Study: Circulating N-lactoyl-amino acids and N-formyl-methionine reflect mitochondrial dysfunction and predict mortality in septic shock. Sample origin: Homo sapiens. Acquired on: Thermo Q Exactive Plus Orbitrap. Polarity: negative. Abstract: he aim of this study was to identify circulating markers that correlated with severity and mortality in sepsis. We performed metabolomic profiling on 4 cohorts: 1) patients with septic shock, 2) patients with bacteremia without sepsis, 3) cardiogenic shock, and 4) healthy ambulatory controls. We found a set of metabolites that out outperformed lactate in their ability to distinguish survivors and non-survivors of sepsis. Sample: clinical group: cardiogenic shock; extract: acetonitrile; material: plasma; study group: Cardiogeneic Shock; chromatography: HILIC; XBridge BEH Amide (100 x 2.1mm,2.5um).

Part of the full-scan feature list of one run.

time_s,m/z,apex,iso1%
484,162.056,9.8e3,-
485,185.118,1.3e4,-
485,446.965,1.3e4,-
485,104.036,1.2e4,-
485,105.019,1.2e4,-
487,155.009,1.2e4,-
487,177.129,1.2e4,-
488,190.074,1.5e4,-
488,147.012,1.2e4,-
488,134.944,1.1e4,-
488,456.924,1.0e4,-
488,73.013,9.5e3,-
489,522.886,1.6e4,-
489,123.902,1.1e4,-
489,275.936,9.1e3,-
491,173.105,1.6e4,-
491,133.041,1.2e4,-
491,227.998,1.1e4,-
492,156.952,1.2e4,-
492,144.992,9.5e3,-
493,131.083,1.6e4,-
493,131.046,1.2e4,-
493,234.983,1.1e4,-
493,141.067,1.0e4,-
493,122.976,9.4e3,-
493,158.127,9.1e3,-
495,221.067,1.8e4,-
495,150.056,1.3e4,-
495,178.072,1.0e4,-
496,288.992,1.1e4,-
496,338.898,1.1e4,-
496,98.967,1.1e4,-
497,374.920,1.5e4,-
497,144.020,1.1e4,-
497,180.042,1.1e4,-
499,172.885,1.5e4,-
499,295.920,1.1e4,-
499,295.086,9.6e3,-
500,440.950,2.1e4,-
500,173.962,1.3e4,-
500,94.972,1.0e4,-
500,162.031,1.0e4,-
500,159.030,1.0e4,-
501,227.102,1.7e4,-
501,144.111,1.0e4,-
503,241.120,1.1e4,-
503,242.873,1.1e4,-
503,342.998,9.6e3,-
503,194.940,8.8e3,-
504,191.108,1.2e4,-
504,442.937,1.2e4,-
504,117.030,1.0e4,-
504,168.067,9.6e3,-
507,172.062,1.1e4,-
507,185.046,9.7e3,-
508,178.072,1.2e4,-
508,131.010,1.1e4,-
508,96.029,7.8e3,-
509,124.991,1.4e4,-
509,178.963,1.0e4,-
509,346.019,1.0e4,-
511,185.118,1.1e4,-
511,192.088,8.4e3,-
512,141.013,2.2e4,-
512,156.030,1.5e4,-
512,132.057,1.3e4,-
512,128.072,1.2e4,-
512,170.057,1.1e4,-
512,144.992,9.9e3,-
513,197.998,1.6e4,-
515,162.056,9.7e3,-
516,288.992,1.3e4,-
517,124.052,1.6e4,-
517,161.036,1.3e4,-
517,155.009,1.0e4,-
518,98.967,1.2e4,-
518,169.062,1.1e4,-
518,141.067,1.1e4,-
520,257.925,2.0e4,-
520,448.989,1.4e4,-
520,337.898,1.3e4,-
520,352.938,1.1e4,-
520,234.983,9.8e3,-
520,197.903,9.1e3,-
521,141.023,2.0e4,-
521,267.091,1.4e4,-
521,166.015,1.3e4,-
521,139.999,1.1e4,-
521,134.944,1.1e4,-
521,362.907,9.7e3,-
522,122.976,8.2e3,-
525,100.023,1.7e4,-
525,104.036,1.2e4,-
525,131.046,1.2e4,-
525,118.933,1.2e4,-
525,147.012,1.1e4,-
525,191.108,1.0e4,-
526,170.046,1.2e4,-
526,192.088,1.1e4,-
526,299.006,1.1e4,-
526,227.998,1.0e4,-
528,175.062,1.2e4,-
528,144.020,1.1e4,-
528,295.086,9.5e3,-
529,134.025,1.3e4,-
529,214.071,1.0e4,-
529,242.873,9.7e3,-
529,116.046,9.3e3,-
530,164.047,1.0e4,-
532,125.024,1.2e4,-
532,197.903,9.9e3,-
532,116.044,9.8e3,-
533,121.031,1.1e4,-
533,194.915,9.0e3,-
534,317.046,1.3e4,-
534,442.937,1.2e4,-
534,448.990,1.0e4,-
534,141.056,9.4e3,-
536,158.127,1.3e4,-
536,118.030,1.2e4,-
536,117.030,1.1e4,-
537,241.120,1.2e4,-
537,348.999,1.1e4,-
537,519.040,1.1e4,-
537,144.046,1.0e4,-
538,170.057,1.1e4,-
538,270.889,1.1e4,-
540,94.972,1.2e4,-
540,384.972,9.6e3,-
541,339.928,2.0e4,-
541,265.148,1.4e4,-
541,103.022,1.4e4,-
541,236.871,1.3e4,-
541,144.111,1.2e4,-
541,299.006,1.0e4,-
541,157.016,1.0e4,-
542,440.884,1.5e4,-
542,339.200,1.2e4,-
542,162.056,1.0e4,-
542,246.950,9.5e3,-
544,325.184,2.1e4,-
544,465.991,1.7e4,-
544,212.929,9.8e3,-
546,267.091,1.0e4,-
546,98.967,8.5e3,-
548,163.025,1.4e4,-
548,118.030,1.1e4,-
549,227.998,1.3e4,-
549,134.025,1.1e4,-
549,114.936,1.1e4,-
549,146.036,9.9e3,-
549,145.014,9.7e3,-
550,151.040,1.4e4,-
552,141.023,1.8e4,-
552,625.971,1.7e4,-
552,146.046,1.4e4,-
552,590.004,1.3e4,-
553,173.962,1.4e4,-
553,145.087,1.1e4,-
553,144.046,1.0e4,-
553,427.001,9.4e3,-
554,364.889,1.7e4,-
554,270.935,1.4e4,-
554,118.933,1.4e4,-
554,448.989,1.2e4,-
554,442.937,1.1e4,-
554,144.992,1.1e4,-
554,172.062,9.9e3,-
554,313.066,9.8e3,-
554,73.013,9.4e3,-
556,157.016,1.2e4,-
556,508.964,9.8e3,-
558,98.967,1.2e4,-
558,134.944,1.2e4,-
558,131.046,1.0e4,-
559,265.148,1.1e4,-
561,190.074,1.2e4,-
561,144.111,9.7e3,-
561,305.928,9.3e3,-
562,463.954,1.5e4,-
562,108.046,1.2e4,-
562,164.047,1.1e4,-
562,148.973,1.1e4,-
563,197.903,1.4e4,-
563,259.921,1.3e4,-
563,295.086,1.3e4,-
563,94.972,9.3e3,-
565,237.092,1.8e4,-
565,239.872,1.1e4,-
566,74.962,9.5e3,-
567,295.921,1.2e4,-
567,264.016,1.2e4,-
567,216.013,1.1e4,-
567,175.962,1.0e4,-
569,268.902,1.8e4,-
569,105.020,1.5e4,-
569,116.045,1.1e4,-
570,255.961,1.4e4,-
570,141.092,1.3e4,-
570,124.991,1.3e4,-
